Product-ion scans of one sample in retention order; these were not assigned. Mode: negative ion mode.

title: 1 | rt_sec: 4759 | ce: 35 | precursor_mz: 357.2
m/z (Th)  I(rel)
===================
323.3     11
339.3     100
341.3     14

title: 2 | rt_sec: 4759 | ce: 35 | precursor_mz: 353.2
m/z (Th)  I(rel)
===================
259.3     21
271.2     4
283.2     4
307.2     5
309.3     8
317.0     6
335.4     100
337.4     27

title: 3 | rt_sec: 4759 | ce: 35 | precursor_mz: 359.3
m/z (Th)  I(rel)
===================
315.2     4
325.3     3
341.3     100
343.2     7

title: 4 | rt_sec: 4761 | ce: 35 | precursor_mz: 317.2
m/z (Th)  I(rel)
===================
299.3     100

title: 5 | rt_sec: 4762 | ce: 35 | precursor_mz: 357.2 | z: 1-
m/z (Th)  I(rel)
===================
340.1     3
341.3     100
343.3     12

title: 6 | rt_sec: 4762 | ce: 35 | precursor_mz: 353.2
m/z (Th)  I(rel)
===================
259.3     26
309.3     6
317.3     3
335.2     100
337.2     30

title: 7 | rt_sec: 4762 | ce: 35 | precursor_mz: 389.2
m/z (Th)  I(rel)
===================
131.0     6
157.1     11
171.3     7
173.0     6
185.1     10
191.0     7
205.1     16
219.2     18
227.2     9
271.3     6
295.4     8
303.3     58
311.4     5
317.3     6
329.3     6
343.4     17
345.3     8
353.2     36
370.6     19
371.3     100
372.4     18
373.4     7

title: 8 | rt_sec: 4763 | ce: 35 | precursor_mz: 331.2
m/z (Th)  I(rel)
===================
285.1     3
287.2     3
313.2     100
315.2     4

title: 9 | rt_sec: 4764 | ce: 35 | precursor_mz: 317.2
m/z (Th)  I(rel)
===================
299.3     100

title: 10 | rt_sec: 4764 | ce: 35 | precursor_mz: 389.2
m/z (Th)  I(rel)
===================
157.1     4
185.0     5
187.1     4
191.0     7
199.3     6
205.1     10
219.1     25
245.2     6
275.2     6
285.1     7
303.3     48
320.4     6
337.4     4
340.9     3
343.3     14
344.9     3
347.2     3
353.1     10
355.5     3
371.3     100
372.3     7
373.3     21

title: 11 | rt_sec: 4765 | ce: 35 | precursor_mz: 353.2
m/z (Th)  I(rel)
===================
241.0     3
259.3     19
308.8     5
335.3     100
336.3     5
337.2     22

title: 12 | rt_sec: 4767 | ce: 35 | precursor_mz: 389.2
m/z (Th)  I(rel)
===================
157.1     9
159.1     4
187.1     5
201.2     4
205.1     12
213.3     4
219.2     15
281.0     4
289.2     5
293.3     4
303.3     46
315.3     4
341.4     4
343.1     4
345.1     4
353.2     12
360.9     4
370.3     7
371.3     100
372.3     16
373.5     4
374.5     4

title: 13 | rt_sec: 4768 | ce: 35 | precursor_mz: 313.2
m/z (Th)  I(rel)
===================
183.4     4
185.1     4
214.2     4
227.0     5
249.3     4
251.2     26
253.2     13
255.2     4
265.1     4
267.3     15
269.3     42
271.1     3
293.4     6
295.1     100
297.2     22

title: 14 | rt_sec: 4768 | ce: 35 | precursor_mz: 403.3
m/z (Th)  I(rel)
===================
131.0     4
229.9     6
304.0     6
306.9     4
313.3     7
339.3     23
341.4     4
343.3     3
357.1     73
359.1     8
359.9     3
363.1     4
367.2     20
385.2     100
385.9     4
387.4     10
394.7     7

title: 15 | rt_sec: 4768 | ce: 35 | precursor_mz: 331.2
m/z (Th)  I(rel)
===================
287.2     4
295.3     5
313.3     100
315.2     6

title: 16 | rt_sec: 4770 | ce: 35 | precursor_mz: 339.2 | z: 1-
m/z (Th)  I(rel)
===================
183.0     4
295.3     6
321.3     100
323.4     11

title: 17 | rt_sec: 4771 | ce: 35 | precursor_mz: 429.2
m/z (Th)  I(rel)
===================
165.1     11
205.2     11
261.4     12
287.3     17
316.3     19
321.2     18
323.3     36
325.2     21
339.2     50
341.2     41
343.4     26
357.4     15
367.4     13
383.3     22
385.2     67
385.8     23
393.1     14
399.1     11
401.9     24
404.0     12
411.3     100
413.3     16

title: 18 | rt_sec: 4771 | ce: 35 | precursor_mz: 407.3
m/z (Th)  I(rel)
===================
311.0     7
343.4     4
361.1     4
389.3     100

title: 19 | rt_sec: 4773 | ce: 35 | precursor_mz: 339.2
m/z (Th)  I(rel)
===================
183.1     8
321.3     100
323.3     20

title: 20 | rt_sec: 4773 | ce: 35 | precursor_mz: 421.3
m/z (Th)  I(rel)
===================
209.3     18
233.4     11
251.1     9
259.1     18
285.5     12
295.2     11
325.4     39
339.5     17
341.4     21
347.4     12
350.0     10
357.4     100
367.3     6
375.3     50
385.2     10
392.6     27
393.4     8
401.8     8
402.8     11
403.5     84
404.1     14
405.2     11

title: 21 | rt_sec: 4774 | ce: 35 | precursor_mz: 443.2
m/z (Th)  I(rel)
===================
145.2     26
283.4     29
337.4     36
339.1     23
353.2     100
355.1     46
365.2     43
381.2     62
383.4     20
385.1     32
387.4     23
388.2     26
389.1     50
397.0     52
399.4     30
400.0     19
401.0     31
405.2     22
407.1     42
424.6     30
425.3     65
427.6     30

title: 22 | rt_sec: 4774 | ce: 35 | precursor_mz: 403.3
m/z (Th)  I(rel)
===================
191.2     13
219.1     5
223.3     5
289.0     5
289.9     5
303.2     20
306.2     4
312.5     4
339.3     64
343.0     3
357.3     58
358.0     6
359.1     17
360.0     4
367.3     19
375.2     4
385.2     100

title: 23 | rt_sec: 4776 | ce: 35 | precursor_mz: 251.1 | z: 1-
m/z (Th)  I(rel)
===================
83.0      2
92.8      5
97.0      4
108.9     2
111.2     2
123.1     2
169.2     2
179.1     4
181.3     5
183.1     5
189.3     7
195.2     3
196.7     4
207.1     27
208.1     3
209.3     17
214.9     4
221.9     1
223.1     14
232.1     2
233.1     15
251.1     100

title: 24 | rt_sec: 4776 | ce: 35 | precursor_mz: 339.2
m/z (Th)  I(rel)
===================
183.0     7
295.2     8
321.3     100
321.9     5
323.4     18

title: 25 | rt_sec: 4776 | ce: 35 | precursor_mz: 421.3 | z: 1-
m/z (Th)  I(rel)
===================
153.0     7
162.9     8
181.0     6
271.1     7
317.2     11
325.3     44
326.3     6
339.4     57
341.4     11
343.2     11
347.0     18
350.3     7
357.4     100
359.2     14
375.1     72
376.2     27
377.3     13
378.2     6
385.1     6
390.8     11
403.3     81
412.1     10

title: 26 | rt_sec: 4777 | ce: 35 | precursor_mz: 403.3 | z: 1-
m/z (Th)  I(rel)
===================
191.9     4
205.0     4
259.1     5
269.2     8
328.9     8
339.2     19
357.2     30
357.9     5
359.2     5
360.1     5
366.9     19
371.4     4
385.3     100
386.9     12
387.5     9
394.4     7
395.3     4

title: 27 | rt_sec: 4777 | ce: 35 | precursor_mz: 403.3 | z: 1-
m/z (Th)  I(rel)
===================
151.2     8
246.2     6
309.0     6
317.3     21
330.8     3
359.2     100
387.6     10

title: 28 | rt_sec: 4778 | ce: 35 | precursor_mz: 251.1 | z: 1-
m/z (Th)  I(rel)
===================
111.2     4
124.7     3
166.9     2
168.9     3
174.1     5
176.9     4
179.2     8
181.1     12
183.1     4
193.1     2
195.2     39
206.3     10
207.2     17
208.0     6
209.2     8
214.9     27
222.1     2
223.1     13
233.1     34
234.2     2
237.0     2
251.1     100

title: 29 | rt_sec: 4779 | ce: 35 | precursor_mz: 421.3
m/z (Th)  I(rel)
===================
134.9     4
205.1     4
279.3     6
284.9     10
299.5     8
317.4     6
325.4     42
339.2     27
341.4     5
343.4     10
354.2     7
357.2     100
373.6     4
375.1     62
377.3     29
381.9     5
385.1     6
386.2     4
387.2     6
398.1     4
403.3     72
404.8     4

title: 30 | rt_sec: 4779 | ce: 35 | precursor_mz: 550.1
m/z (Th)  I(rel)
===================
202.0     7
219.9     61
250.1     4
381.1     13
385.2     7
387.7     14
393.1     6
419.6     7
422.5     4
454.3     100
487.9     17
496.2     7
500.9     6
503.9     12
505.5     8
514.1     37
514.7     7
519.2     9
531.8     45
532.8     6
535.4     7
540.8     15

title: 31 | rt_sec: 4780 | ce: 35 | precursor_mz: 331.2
m/z (Th)  I(rel)
===================
268.2     4
285.1     6
313.4     100
315.2     3

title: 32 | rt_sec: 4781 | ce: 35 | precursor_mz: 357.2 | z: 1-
m/z (Th)  I(rel)
===================
271.2     3
285.4     3
299.3     4
323.3     9
339.3     100
341.3     14

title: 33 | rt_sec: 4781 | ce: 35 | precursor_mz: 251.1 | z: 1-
m/z (Th)  I(rel)
===================
83.0      4
111.1     2
137.1     3
139.3     7
149.0     11
169.1     4
177.1     4
181.2     7
183.2     3
189.0     2
195.0     8
197.1     2
207.0     34
207.7     4
208.4     2
209.2     13
210.0     3
214.9     11
221.8     4
223.1     28
233.1     4
251.0     100

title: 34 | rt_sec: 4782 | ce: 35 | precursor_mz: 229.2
m/z (Th)  I(rel)
===================
87.1      5
92.9      5
130.0     7
136.8     5
142.0     3
157.2     12
167.1     10
181.1     4
183.2     55
185.1     17
189.0     6
193.2     9
210.5     9
211.1     100
213.0     39

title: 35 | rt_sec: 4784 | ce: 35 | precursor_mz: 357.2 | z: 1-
m/z (Th)  I(rel)
===================
285.2     3
297.4     4
313.3     5
323.2     12
339.3     100
341.3     15

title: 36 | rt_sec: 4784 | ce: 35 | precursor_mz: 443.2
m/z (Th)  I(rel)
===================
130.7     14
221.3     15
230.9     17
237.4     23
241.0     14
255.2     19
277.4     13
311.5     16
335.6     13
350.3     45
353.3     88
355.4     27
387.3     27
396.7     41
397.5     80
399.1     100
405.1     29
407.1     35
408.1     23
413.5     24
424.2     17
425.4     85

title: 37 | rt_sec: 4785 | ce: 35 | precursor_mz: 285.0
m/z (Th)  I(rel)
===================
168.9     7
223.2     7
225.2     4
239.2     10
241.0     18
249.2     5
257.2     6
267.1     100
269.3     9
285.1     5

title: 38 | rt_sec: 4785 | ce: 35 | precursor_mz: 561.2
m/z (Th)  I(rel)
===================
353.1     15
379.5     17
405.2     23
411.5     17
446.3     35
447.2     14
456.8     20
460.0     19
475.5     15
508.0     38
514.5     28
515.2     87
517.4     46
518.3     67
525.0     64
526.3     22
532.6     92
533.4     32
543.2     100
545.6     14
552.0     31
553.2     28

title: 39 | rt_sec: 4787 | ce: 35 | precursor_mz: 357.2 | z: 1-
m/z (Th)  I(rel)
===================
229.3     3
243.3     3
285.2     4
299.3     3
310.9     3
323.3     8
339.3     100
341.3     11

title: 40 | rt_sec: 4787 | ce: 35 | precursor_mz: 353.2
m/z (Th)  I(rel)
===================
183.2     3
259.2     17
293.3     3
309.2     8
317.2     3
335.3     100
337.4     27

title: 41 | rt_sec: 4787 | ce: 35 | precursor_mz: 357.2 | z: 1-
m/z (Th)  I(rel)
===================
340.4     4
341.4     100
343.3     11

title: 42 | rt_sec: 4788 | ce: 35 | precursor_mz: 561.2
m/z (Th)  I(rel)
===================
247.1     5
287.4     4
315.0     5
341.3     17
395.1     8
445.4     5
447.8     25
456.4     12
459.6     5
465.1     6
484.3     16
492.7     14
499.7     9
503.1     4
505.6     17
515.3     100
516.1     12
524.5     7
529.6     9
541.2     12
543.4     7
551.5     11

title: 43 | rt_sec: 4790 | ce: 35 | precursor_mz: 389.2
m/z (Th)  I(rel)
===================
157.1     7
159.1     8
171.0     4
172.7     4
187.0     7
191.0     8
205.1     8
219.1     35
228.9     6
243.5     6
246.9     4
289.1     4
295.2     6
303.4     4
343.1     15
346.2     4
353.3     9
355.4     12
361.9     3
371.2     100
372.0     13
373.1     10

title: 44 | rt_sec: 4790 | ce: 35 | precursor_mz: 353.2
m/z (Th)  I(rel)
===================
259.3     27
307.2     6
309.1     11
317.0     4
335.2     100
336.2     3
337.2     19

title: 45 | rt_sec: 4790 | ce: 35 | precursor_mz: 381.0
m/z (Th)  I(rel)
===================
168.9     7
179.0     14
182.9     6
211.5     18
219.6     10
240.3     6
253.3     8
265.8     14
268.0     12
295.2     6
312.1     7
325.6     14
336.1     7
337.3     31
339.2     43
345.3     19
353.3     8
361.2     9
362.6     8
363.3     100
363.9     28
365.2     41

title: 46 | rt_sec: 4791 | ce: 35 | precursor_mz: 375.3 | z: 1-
m/z (Th)  I(rel)
===================
195.0     5
219.4     4
230.6     3
239.6     4
241.2     3
253.3     4
313.2     4
329.1     25
330.9     5
339.2     10
343.3     26
355.1     7
357.2     100
359.2     9

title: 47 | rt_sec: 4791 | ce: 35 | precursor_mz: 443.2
m/z (Th)  I(rel)
===================
221.3     35
243.2     26
257.2     18
299.4     18
335.4     39
353.4     48
355.3     38
371.7     28
375.1     19
380.4     21
381.4     23
383.1     60
387.3     100
388.4     17
397.4     35
399.5     49
401.4     23
403.0     24
406.9     43
408.5     20
425.1     78
426.0     65

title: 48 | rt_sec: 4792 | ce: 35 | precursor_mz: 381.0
m/z (Th)  I(rel)
===================
118.9     20
169.0     11
226.1     7
231.0     12
273.1     11
283.2     7
287.0     9
309.5     10
313.8     19
320.9     16
325.4     7
335.0     68
336.1     7
337.3     36
338.1     14
339.1     41
345.0     10
353.1     12
362.3     24
363.3     100
365.6     17
371.4     32

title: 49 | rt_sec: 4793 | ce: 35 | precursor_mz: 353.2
m/z (Th)  I(rel)
===================
223.2     3
259.2     10
285.2     3
309.3     5
317.3     7
325.2     4
335.3     100
337.2     31

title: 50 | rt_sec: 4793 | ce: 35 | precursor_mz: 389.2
m/z (Th)  I(rel)
===================
157.1     34
171.3     9
176.9     5
185.0     14
187.2     7
191.0     13
199.2     6
201.1     15
205.2     5
219.1     48
295.3     10
303.3     14
335.3     9
337.4     9
344.9     8
353.0     21
354.4     5
355.0     6
370.4     6
371.3     100
372.2     25
373.4     4

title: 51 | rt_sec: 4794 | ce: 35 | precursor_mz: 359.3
m/z (Th)  I(rel)
===================
323.2     3
340.4     7
341.3     100
343.3     9

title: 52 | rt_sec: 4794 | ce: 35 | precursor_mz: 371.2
m/z (Th)  I(rel)
===================
325.2     4
327.4     5
335.2     4
353.3     100
355.3     3

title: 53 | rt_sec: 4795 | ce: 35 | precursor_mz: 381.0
m/z (Th)  I(rel)
===================
118.9     13
193.1     11
249.0     10
280.1     8
295.3     23
313.2     20
319.0     16
323.4     22
331.1     13
334.6     26
335.4     22
336.1     10
337.4     63
339.2     37
340.6     15
344.4     37
345.2     14
346.7     9
349.1     8
351.0     7
353.4     36
363.1     100

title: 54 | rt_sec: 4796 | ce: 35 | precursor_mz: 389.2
m/z (Th)  I(rel)
===================
131.1     4
157.0     4
171.1     5
173.1     15
186.9     9
191.2     7
201.1     4
205.1     14
217.2     6
219.2     24
229.3     5
231.1     6
275.2     7
303.3     5
327.2     7
343.2     11
345.2     5
352.8     6
353.5     19
371.2     100
372.4     20
373.5     13

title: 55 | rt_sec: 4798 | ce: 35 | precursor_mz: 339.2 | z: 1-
m/z (Th)  I(rel)
===================
183.1     6
275.0     4
321.2     100
322.0     4
323.3     20

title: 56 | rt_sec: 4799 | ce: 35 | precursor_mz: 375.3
m/z (Th)  I(rel)
===================
171.9     3
197.1     6
225.2     3
329.3     13
331.1     4
339.2     6
343.2     25
347.1     6
357.3     100
357.9     4

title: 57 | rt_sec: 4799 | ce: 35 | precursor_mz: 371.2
m/z (Th)  I(rel)
===================
325.1     5
327.2     7
335.4     4
353.3     100
355.3     8

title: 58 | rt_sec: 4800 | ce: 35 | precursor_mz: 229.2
m/z (Th)  I(rel)
===================
93.0      7
106.8     3
167.2     4
171.2     9
183.1     37
185.2     19
193.1     5
209.0     16
211.1     100
213.2     24

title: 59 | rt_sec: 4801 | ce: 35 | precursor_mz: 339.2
m/z (Th)  I(rel)
===================
321.3     100
323.3     19

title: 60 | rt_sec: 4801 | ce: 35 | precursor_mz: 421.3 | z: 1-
m/z (Th)  I(rel)
===================
155.0     5
161.1     4
266.9     5
321.4     14
323.1     5
325.3     30
333.3     5
337.4     7
339.5     32
341.4     9
353.2     5
353.9     7
357.3     100
363.6     5
364.3     4
374.9     11
376.7     9
383.3     7
384.2     17
388.5     14
402.4     8
403.3     49

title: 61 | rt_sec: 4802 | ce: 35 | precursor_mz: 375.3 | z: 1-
m/z (Th)  I(rel)
===================
189.0     3
201.3     5
255.8     3
259.2     3
331.1     5
331.9     5
333.3     5
339.3     5
341.2     4
343.4     12
357.3     100
359.2     3
360.5     3
375.1     3

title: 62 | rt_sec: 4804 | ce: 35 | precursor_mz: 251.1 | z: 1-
m/z (Th)  I(rel)
===================
97.1      6
111.0     3
149.1     4
169.2     3
180.2     3
182.9     6
189.0     2
195.1     3
197.1     6
205.2     2
206.1     9
207.1     13
207.9     3
209.4     13
215.1     12
215.8     5
221.0     3
222.4     3
223.3     15
233.2     23
235.1     3
251.1     100

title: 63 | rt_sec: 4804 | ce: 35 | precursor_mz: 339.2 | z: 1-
m/z (Th)  I(rel)
===================
183.1     7
295.4     4
321.2     100
322.1     4
323.4     20

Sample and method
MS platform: LTQ-FT (Thermo Fisher Scientific)
Run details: blank or medium control
Project: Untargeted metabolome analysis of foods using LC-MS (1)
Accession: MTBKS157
